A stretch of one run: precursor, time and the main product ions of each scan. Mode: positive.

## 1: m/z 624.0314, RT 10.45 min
331.9535;1%
373.9622;1%
393.9705;4%
413.9740;3%
415.9724;2%
455.9873;3%
475.9934;3%
477.9880;5%
478.9903;1%
540.0048;13%
541.0085;2%
558.0154;6%
559.0168;1%
622.0289;100%
624.0313;2%

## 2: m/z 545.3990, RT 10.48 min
149.0216;7%
149.1236;7%
166.9761;9%
186.9871;12%
187.9954;8%
193.9995;7%
198.9651;8%
202.0849;8%
243.0389;9%
262.0273;9%
266.9792;8%
289.1136;8%
320.3860;9%
322.8737;10%
322.9632;7%
330.9557;7%
331.9340;9%
342.3705;8%
350.2108;10%
354.9043;9%
366.9311;7%
388.9320;7%
394.2922;8%
398.8858;9%
403.1742;7%
408.8808;7%
416.9651;8%
434.8596;7%
442.3286;8%
444.9233;9%
449.9456;7%
468.8549;9%
473.1695;7%
487.9152;10%
489.8382;8%
545.3993;100%

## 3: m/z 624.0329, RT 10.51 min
269.9356;1%
289.9408;1%
290.9257;1%
331.9541;2%
351.9583;1%
393.9704;3%
413.9763;2%
415.9697;2%
455.9846;3%
475.9937;3%
477.9872;5%
540.0056;13%
541.0060;1%
558.0156;4%
559.0176;1%
622.0290;100%
624.0303;4%

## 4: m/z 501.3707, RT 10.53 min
112.9948;8%
152.9884;7%
173.8871;7%
174.0761;8%
197.0162;9%
213.0807;7%
220.9613;8%
236.1415;9%
238.9513;7%
246.9764;9%
250.9488;8%
259.1264;8%
267.9724;8%
268.8658;10%
270.1433;8%
280.8957;8%
295.9593;8%
300.9755;8%
316.0195;7%
319.9126;8%
320.9671;8%
332.9453;7%
338.3209;8%
339.2184;13%
347.3379;8%
349.0016;7%
349.4330;8%
366.9428;7%
380.7840;7%
382.9620;9%
388.9519;10%
390.8579;10%
400.6967;8%
421.7582;7%
487.8631;7%
501.3746;100%

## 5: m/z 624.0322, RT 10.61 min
289.9446;1%
290.9247;1%
311.9478;1%
331.9531;2%
333.9478;1%
351.9596;1%
393.9694;3%
413.9780;2%
415.9705;1%
455.9846;4%
457.9825;1%
475.9905;4%
477.9886;5%
540.0049;13%
541.0084;3%
558.0168;4%
622.0289;100%
624.0306;3%

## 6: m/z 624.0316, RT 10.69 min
168.0011;1%
289.9424;2%
291.9389;1%
331.9547;2%
349.9644;1%
351.9586;1%
373.9593;1%
393.9708;5%
413.9781;2%
415.9701;2%
433.9821;1%
455.9886;3%
457.9829;1%
475.9916;5%
477.9877;7%
478.9901;1%
540.0058;16%
541.0035;3%
558.0162;5%
559.0153;1%
622.0292;100%
624.0322;3%

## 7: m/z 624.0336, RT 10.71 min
287.9446;1%
289.9401;1%
290.9259;1%
331.9524;2%
351.9622;1%
393.9682;4%
413.9757;3%
415.9714;2%
455.9866;2%
475.9943;3%
477.9896;6%
540.0049;14%
541.0041;2%
558.0136;4%
622.0296;100%
624.0275;3%

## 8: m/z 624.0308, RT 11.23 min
331.9570;2%
351.9622;1%
393.9709;3%
413.9767;2%
415.9733;2%
455.9865;2%
475.9918;3%
477.9854;5%
540.0051;13%
541.0105;2%
558.0171;4%
622.0286;100%
624.0317;3%

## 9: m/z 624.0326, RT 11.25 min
125.9916;1%
290.9291;2%
331.9513;2%
351.9586;1%
373.9648;1%
393.9708;3%
413.9745;2%
415.9715;2%
455.9870;3%
457.9804;1%
475.9914;4%
477.9904;5%
540.0042;14%
541.0038;2%
558.0148;4%
559.0176;1%
622.0283;100%
624.0334;3%

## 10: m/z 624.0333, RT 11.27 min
125.9916;1%
289.9409;1%
311.9467;1%
331.9520;2%
351.9570;2%
393.9687;4%
413.9734;2%
415.9700;1%
455.9870;4%
457.9813;1%
475.9940;4%
477.9859;5%
540.0062;15%
541.0086;2%
558.0145;4%
622.0288;100%
624.0342;2%

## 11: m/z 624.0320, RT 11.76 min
289.9435;2%
309.9501;1%
331.9529;2%
351.9586;1%
393.9698;3%
413.9749;2%
415.9689;2%
455.9868;3%
457.9857;1%
475.9920;4%
477.9895;6%
540.0044;13%
541.0095;1%
558.0143;4%
622.0283;100%
624.0306;3%

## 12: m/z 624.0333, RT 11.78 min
289.9423;1%
290.9275;1%
331.9524;2%
351.9614;2%
353.9550;1%
373.9625;1%
393.9687;3%
395.9646;1%
413.9738;3%
415.9678;2%
455.9839;3%
457.9843;1%
475.9933;3%
477.9889;7%
540.0045;14%
541.0079;2%
558.0160;5%
622.0280;100%
624.0332;4%

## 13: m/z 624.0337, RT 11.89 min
289.9432;1%
331.9544;2%
351.9583;2%
393.9697;3%
413.9779;2%
415.9712;1%
455.9876;3%
475.9948;3%
477.9907;5%
478.9836;1%
540.0070;15%
541.0073;1%
558.0145;4%
559.0229;1%
622.0286;100%
624.0334;2%

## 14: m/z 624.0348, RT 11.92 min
125.9888;1%
331.9520;2%
351.9590;2%
353.9533;1%
393.9689;3%
413.9756;2%
415.9693;2%
455.9867;3%
475.9928;4%
477.9878;5%
478.9887;1%
540.0063;11%
541.0085;2%
558.0158;4%
622.0294;100%
624.0333;3%

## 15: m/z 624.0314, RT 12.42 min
269.9345;1%
289.9419;2%
329.9545;1%
331.9531;2%
351.9613;2%
393.9694;5%
395.9647;1%
413.9751;2%
415.9677;3%
455.9860;3%
457.9876;1%
475.9918;4%
477.9897;5%
540.0035;14%
541.0029;1%
558.0176;4%
622.0283;100%
624.0329;3%

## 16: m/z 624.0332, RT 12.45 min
269.9364;1%
287.9465;1%
331.9549;2%
353.9582;1%
393.9697;3%
413.9785;2%
415.9722;2%
455.9864;3%
475.9926;3%
477.9907;6%
478.9850;1%
540.0049;12%
541.0042;2%
558.0142;4%
622.0290;100%
624.0338;4%

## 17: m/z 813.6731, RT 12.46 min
107.0973;7%
125.0034;11%
135.0020;19%
173.0168;7%
184.0028;7%
184.0719;100%
185.0666;7%
208.0014;13%
282.2849;8%
354.8331;6%
374.7457;8%
380.8149;9%
415.8483;8%
437.2368;9%
447.4163;7%
454.8391;11%
459.9168;6%
510.8494;7%
518.3710;7%
519.2731;6%
524.8481;6%
530.1000;9%
534.7197;8%
554.5077;7%
556.2586;7%
563.3596;7%
571.0143;6%
605.5829;9%
612.7841;7%
629.6041;8%
629.9688;7%
632.4738;7%
692.8505;7%
794.5443;7%
810.5562;14%
811.6614;9%

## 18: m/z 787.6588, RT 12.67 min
124.9973;8%
134.9973;8%
162.0546;12%
184.0721;100%
185.0733;9%
215.1570;9%
233.1780;9%
265.2522;8%
342.8199;8%
378.9219;8%
380.2984;10%
386.8389;9%
411.8601;9%
421.2798;10%
425.0134;10%
458.6879;10%
477.9087;8%
505.3850;8%
518.3481;8%
530.2464;10%
530.9708;8%
540.5894;8%
563.7231;8%
567.7657;8%
587.8915;9%
596.9888;8%
605.5437;12%
610.6525;8%
620.2506;8%
620.6819;9%
644.0428;8%
682.1320;9%
684.4001;10%
706.3577;8%
727.5288;9%
727.8187;11%

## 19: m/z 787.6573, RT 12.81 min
125.0009;7%
130.9946;10%
135.1198;7%
146.9831;7%
163.1509;9%
174.9751;7%
184.0704;100%
185.0721;7%
194.9987;8%
237.0719;6%
254.9399;7%
265.2521;7%
274.7156;7%
302.8356;7%
321.0024;8%
322.9630;7%
354.3045;7%
365.3049;6%
375.3857;6%
392.8943;9%
393.3106;7%
431.7192;6%
474.3735;8%
506.8445;8%
533.7666;6%
586.5506;6%
603.5380;6%
604.5398;9%
605.5494;17%
622.0063;7%
665.4355;7%
682.2409;7%
706.3945;6%
724.8846;6%
727.4159;7%
786.0340;6%

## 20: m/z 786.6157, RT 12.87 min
184.0704;100%
184.0988;12%
185.0819;9%
206.0080;8%
296.7810;9%
348.9826;7%
363.8646;8%
367.3275;8%
375.8133;7%
384.8176;7%
388.2256;8%
395.2486;10%
396.0129;9%
414.7367;9%
435.2537;7%
440.9152;7%
452.7190;7%
461.2577;8%
473.6672;8%
487.8837;8%
493.6555;9%
500.2260;7%
526.7461;7%
600.5631;7%
604.5446;7%
605.5430;9%
645.6122;8%
646.8387;9%
663.0042;10%
666.9971;8%
668.7818;9%
676.0016;10%
681.2483;8%
685.4676;8%
725.4579;8%
784.5894;7%

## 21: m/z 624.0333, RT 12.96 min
289.9411;2%
331.9532;2%
333.9490;2%
351.9579;1%
353.9529;1%
393.9718;3%
413.9754;3%
415.9695;3%
455.9842;5%
457.9816;1%
475.9935;4%
477.9861;6%
478.9897;1%
540.0054;14%
541.0058;2%
558.0160;5%
622.0285;100%
624.0325;2%

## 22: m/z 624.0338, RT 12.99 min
269.9402;1%
289.9386;1%
290.9251;1%
311.9442;1%
331.9528;2%
351.9584;1%
373.9631;2%
393.9674;4%
394.9756;1%
413.9758;1%
415.9720;3%
455.9880;3%
457.9798;1%
475.9908;3%
477.9873;5%
540.0056;12%
541.0081;2%
558.0172;4%
622.0286;100%
624.0311;3%

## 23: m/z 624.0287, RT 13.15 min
290.9262;1%
331.9516;2%
351.9580;2%
352.9453;1%
373.9586;2%
391.9763;1%
393.9702;3%
395.9653;1%
413.9756;3%
415.9717;2%
455.9848;3%
457.9753;1%
475.9927;3%
477.9891;5%
540.0059;16%
541.0132;3%
558.0175;5%
622.0289;100%
624.0284;4%

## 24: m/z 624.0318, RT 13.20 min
289.9430;2%
331.9541;1%
351.9587;1%
393.9695;3%
395.9696;1%
413.9778;2%
415.9741;2%
455.9864;3%
475.9917;3%
477.9872;5%
478.9916;1%
540.0063;12%
541.0051;2%
558.0172;5%
559.0135;1%
622.0284;100%
624.0323;3%

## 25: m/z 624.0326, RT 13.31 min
125.9899;2%
269.9387;1%
287.9482;2%
289.9460;1%
329.9530;1%
331.9541;3%
333.9478;1%
351.9592;1%
373.9669;1%
393.9691;5%
395.9667;1%
413.9754;2%
415.9705;3%
455.9869;4%
475.9922;4%
477.9883;6%
479.0018;1%
540.0059;14%
541.0058;3%
558.0153;6%
559.0144;2%
622.0287;100%
624.0292;3%

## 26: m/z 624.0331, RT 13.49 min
287.9471;1%
289.9410;1%
329.9543;1%
331.9553;2%
351.9607;1%
393.9715;4%
413.9771;3%
415.9709;3%
455.9876;3%
457.9812;2%
475.9936;5%
477.9909;6%
540.0028;14%
541.0080;2%
558.0174;6%
559.0186;1%
622.0282;100%
624.0327;5%

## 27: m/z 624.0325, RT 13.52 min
269.9384;1%
289.9417;1%
291.9399;2%
331.9526;2%
351.9569;1%
353.9541;1%
393.9694;4%
413.9767;2%
415.9755;3%
416.9676;1%
455.9875;3%
457.9803;2%
475.9887;4%
477.9880;5%
478.9844;1%
540.0032;11%
541.0102;2%
558.0153;4%
622.0284;100%
624.0333;3%

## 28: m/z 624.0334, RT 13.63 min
289.9485;1%
311.9471;1%
331.9509;2%
351.9601;1%
393.9689;3%
413.9726;2%
415.9711;2%
455.9839;2%
457.9848;1%
475.9923;2%
477.9887;5%
540.0064;11%
541.0099;2%
558.0153;5%
622.0287;100%
624.0320;3%

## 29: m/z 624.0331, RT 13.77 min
289.9452;1%
331.9541;2%
351.9595;1%
393.9702;3%
413.9748;3%
415.9695;2%
455.9864;2%
457.9847;1%
475.9929;4%
477.9897;5%
540.0056;13%
541.0107;2%
558.0156;4%
559.0207;1%
622.0288;100%
624.0305;3%

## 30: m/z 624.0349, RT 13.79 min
269.9403;1%
274.9322;2%
291.9373;1%
331.9533;2%
351.9563;2%
373.9658;2%
391.9746;1%
393.9701;3%
395.9677;1%
413.9730;4%
415.9713;2%
455.9836;3%
457.9808;1%
475.9926;3%
477.9898;6%
540.0054;14%
541.0081;2%
558.0193;5%
622.0291;100%
624.0315;2%

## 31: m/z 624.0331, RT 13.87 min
311.9462;1%
329.9546;1%
331.9560;2%
333.9480;1%
351.9617;2%
393.9715;3%
413.9767;3%
415.9737;2%
416.9554;1%
455.9900;3%
457.9812;1%
475.9883;3%
477.9883;4%
478.9851;1%
540.0052;13%
541.0056;2%
558.0143;6%
559.0245;1%
622.0284;100%
624.0320;4%

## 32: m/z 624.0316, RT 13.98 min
168.0050;1%
289.9405;1%
291.9381;1%
309.9549;1%
331.9510;2%
351.9625;2%
353.9549;1%
393.9717;4%
413.9749;2%
415.9710;2%
455.9887;3%
475.9906;3%
477.9897;5%
540.0051;12%
541.0074;2%
558.0146;4%
622.0294;100%
624.0327;3%

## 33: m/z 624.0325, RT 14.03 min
269.9334;1%
331.9544;2%
351.9635;2%
371.9721;1%
393.9705;3%
413.9779;2%
415.9679;1%
455.9883;3%
457.9876;1%
475.9954;3%
477.9892;5%
540.0051;13%
541.0082;2%
558.0164;5%
622.0287;100%
624.0316;2%

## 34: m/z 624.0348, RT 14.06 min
204.9705;1%
288.9285;1%
289.9434;2%
331.9511;1%
351.9601;2%
393.9684;4%
413.9760;2%
415.9701;2%
455.9874;2%
457.9835;2%
475.9958;3%
477.9904;5%
540.0049;14%
541.0071;3%
558.0156;4%
622.0289;100%
624.0334;3%

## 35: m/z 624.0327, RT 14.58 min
269.9362;1%
287.9449;1%
331.9507;3%
393.9720;5%
394.9827;1%
395.9692;1%
413.9772;3%
415.9717;2%
455.9855;3%
475.9949;4%
477.9872;5%
540.0037;13%
541.0070;2%
558.0157;6%
622.0284;100%
624.0318;2%

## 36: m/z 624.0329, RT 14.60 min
186.9642;1%
225.9295;1%
289.9443;1%
331.9575;2%
351.9578;2%
353.9507;1%
393.9700;5%
394.9653;2%
395.9682;1%
413.9782;3%
415.9704;3%
455.9878;3%
458.9872;2%
475.9891;4%
477.9882;6%
478.9914;1%
540.0036;15%
541.0092;2%
558.0174;6%
559.0345;1%
602.0213;1%
622.0292;100%
624.0322;2%

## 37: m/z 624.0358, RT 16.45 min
331.9540;2%
351.9549;2%
393.9700;2%
413.9764;2%
415.9694;1%
455.9893;3%
475.9922;3%
477.9878;5%
478.9785;1%
540.0060;13%
541.0073;2%
558.0172;4%
622.0286;100%
624.0342;3%

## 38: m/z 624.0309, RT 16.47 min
331.9523;1%
353.9540;1%
393.9700;2%
413.9755;2%
415.9734;2%
455.9866;2%
475.9944;3%
477.9896;6%
540.0051;11%
541.0073;2%
558.0159;4%
622.0293;100%
624.0325;3%

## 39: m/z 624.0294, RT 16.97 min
331.9536;1%
351.9577;1%
393.9698;2%
413.9758;1%
415.9706;1%
455.9859;2%
475.9923;2%
477.9870;5%
540.0049;10%
541.0062;1%
558.0140;4%
622.0284;100%
624.0295;3%

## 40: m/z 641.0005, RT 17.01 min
135.1196;24%
169.2206;19%
296.9588;22%
315.9620;20%
321.9439;28%
328.0035;25%
362.8169;21%
366.8578;25%
400.4007;24%
413.3186;23%
419.3978;27%
425.8582;31%
432.9267;26%
432.9888;20%
446.3844;29%
449.2989;27%
455.9771;23%
466.6754;28%
474.5114;20%
481.8052;19%
483.4666;21%
499.7445;19%
501.9983;25%
518.5101;21%
519.9996;26%
526.9599;19%
545.4997;21%
545.9553;21%
550.4520;26%
559.7361;30%
602.0204;100%
603.0240;23%
604.1326;23%
611.6106;21%
622.0172;22%
631.9919;22%

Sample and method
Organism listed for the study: Mus musculus
Instrument: maXis
Preparation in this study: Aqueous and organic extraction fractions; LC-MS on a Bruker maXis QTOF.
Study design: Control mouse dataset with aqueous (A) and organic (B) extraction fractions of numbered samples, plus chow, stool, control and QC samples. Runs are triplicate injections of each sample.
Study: Mouse dataset
Repository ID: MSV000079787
